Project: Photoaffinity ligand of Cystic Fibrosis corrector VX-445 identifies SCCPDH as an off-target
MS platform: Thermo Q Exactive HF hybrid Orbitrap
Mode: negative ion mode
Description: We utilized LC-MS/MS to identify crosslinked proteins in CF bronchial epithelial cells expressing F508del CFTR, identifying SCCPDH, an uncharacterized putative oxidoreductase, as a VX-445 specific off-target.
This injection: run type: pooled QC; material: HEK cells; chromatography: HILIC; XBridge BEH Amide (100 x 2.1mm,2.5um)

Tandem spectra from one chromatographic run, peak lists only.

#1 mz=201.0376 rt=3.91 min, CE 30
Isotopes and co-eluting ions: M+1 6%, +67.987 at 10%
89.025 100
180.991 6

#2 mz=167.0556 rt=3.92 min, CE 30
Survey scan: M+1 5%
103.000 32
116.995 100
126.999 36
145.957 30
147.006 40
150.055 32

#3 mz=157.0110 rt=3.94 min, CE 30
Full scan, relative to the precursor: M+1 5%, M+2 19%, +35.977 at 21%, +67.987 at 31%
89.024 100
116.995 4
157.008 3

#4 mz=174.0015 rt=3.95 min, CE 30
61.988 100
89.024 8
154.992 4
158.529 3

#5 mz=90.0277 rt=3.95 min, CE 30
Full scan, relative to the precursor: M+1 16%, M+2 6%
75.134 12
90.028 100

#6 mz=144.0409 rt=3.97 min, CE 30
59.296 46
61.745 47
62.730 47
64.659 41
67.119 49
72.010 50
100.004 100
104.994 50

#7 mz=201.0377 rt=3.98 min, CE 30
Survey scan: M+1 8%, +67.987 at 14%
89.024 100
132.990 3
140.996 3
161.001 4
180.991 9
181.008 4

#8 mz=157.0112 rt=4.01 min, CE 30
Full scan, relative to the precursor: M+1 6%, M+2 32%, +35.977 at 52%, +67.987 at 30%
89.024 100
116.995 8
137.002 3

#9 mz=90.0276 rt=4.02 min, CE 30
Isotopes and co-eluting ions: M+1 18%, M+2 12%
81.709 11
90.028 100

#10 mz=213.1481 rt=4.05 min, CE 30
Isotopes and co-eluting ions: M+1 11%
61.885 4
96.086 26
97.039 27
97.093 16
118.894 6
141.180 5
146.045 18
154.089 20
161.816 5
164.997 11
172.985 10
173.000 6
192.990 33
193.008 11
194.132 7
195.137 100
213.148 69

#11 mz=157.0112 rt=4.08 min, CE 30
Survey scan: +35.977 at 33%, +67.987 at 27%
89.024 100
116.995 3

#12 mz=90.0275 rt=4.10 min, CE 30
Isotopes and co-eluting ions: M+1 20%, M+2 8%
72.801 22
74.697 28
86.085 21
90.028 100

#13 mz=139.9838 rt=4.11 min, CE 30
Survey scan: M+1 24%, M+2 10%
50.042 6
95.934 100
96.942 8
139.983 43

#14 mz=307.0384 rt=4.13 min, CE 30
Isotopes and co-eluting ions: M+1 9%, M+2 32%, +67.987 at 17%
68.083 11
139.018 42
207.924 18
207.946 23
229.135 22
244.309 11
246.998 14
266.987 42
271.061 100
286.993 14

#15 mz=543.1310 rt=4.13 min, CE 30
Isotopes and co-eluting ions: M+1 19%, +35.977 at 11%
139.018 42
271.062 100
495.821 4
519.137 3

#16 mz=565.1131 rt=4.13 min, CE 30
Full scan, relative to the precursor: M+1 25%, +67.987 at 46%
139.019 64
271.062 100
359.240 3
427.509 4
433.067 6
565.113 40

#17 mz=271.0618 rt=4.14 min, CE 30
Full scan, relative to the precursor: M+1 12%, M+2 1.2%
139.019 100
271.062 67

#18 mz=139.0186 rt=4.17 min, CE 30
95.017 46
129.021 30
139.019 100

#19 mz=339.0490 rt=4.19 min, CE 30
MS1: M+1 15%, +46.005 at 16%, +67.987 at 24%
139.019 58
271.062 100

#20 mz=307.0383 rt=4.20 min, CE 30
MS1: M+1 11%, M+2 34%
57.008 7
60.957 7
139.018 55
229.135 26
242.945 8
266.987 34
271.062 100
285.881 8
286.993 11

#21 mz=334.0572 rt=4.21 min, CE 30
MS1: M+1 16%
52.072 10
61.988 100
80.053 8
100.934 8

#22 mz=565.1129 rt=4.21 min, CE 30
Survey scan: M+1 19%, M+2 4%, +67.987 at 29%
139.019 63
271.028 3
271.062 100
433.069 6
565.113 46

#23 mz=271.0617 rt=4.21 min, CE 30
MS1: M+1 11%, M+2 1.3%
139.019 100
271.062 71

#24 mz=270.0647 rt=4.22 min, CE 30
138.022 100
270.065 73

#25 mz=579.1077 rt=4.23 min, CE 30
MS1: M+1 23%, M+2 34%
67.057 32
86.079 36
124.135 35
161.933 32
255.736 40
271.060 100
453.672 41
517.793 40

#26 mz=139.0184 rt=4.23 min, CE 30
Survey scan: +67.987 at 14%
95.016 61
129.021 29
139.018 100

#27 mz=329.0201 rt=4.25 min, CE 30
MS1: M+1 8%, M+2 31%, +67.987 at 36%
139.019 58
271.028 4
271.062 100
329.024 13

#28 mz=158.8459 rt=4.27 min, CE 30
51.046 3
68.995 3
92.996 6
130.983 3
158.846 100

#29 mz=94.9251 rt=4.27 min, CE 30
56.766 21
64.537 21
68.014 23
94.925 100

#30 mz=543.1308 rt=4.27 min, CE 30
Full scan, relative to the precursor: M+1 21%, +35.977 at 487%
139.019 44
194.879 7
210.891 11
270.289 7
271.062 100
442.997 8
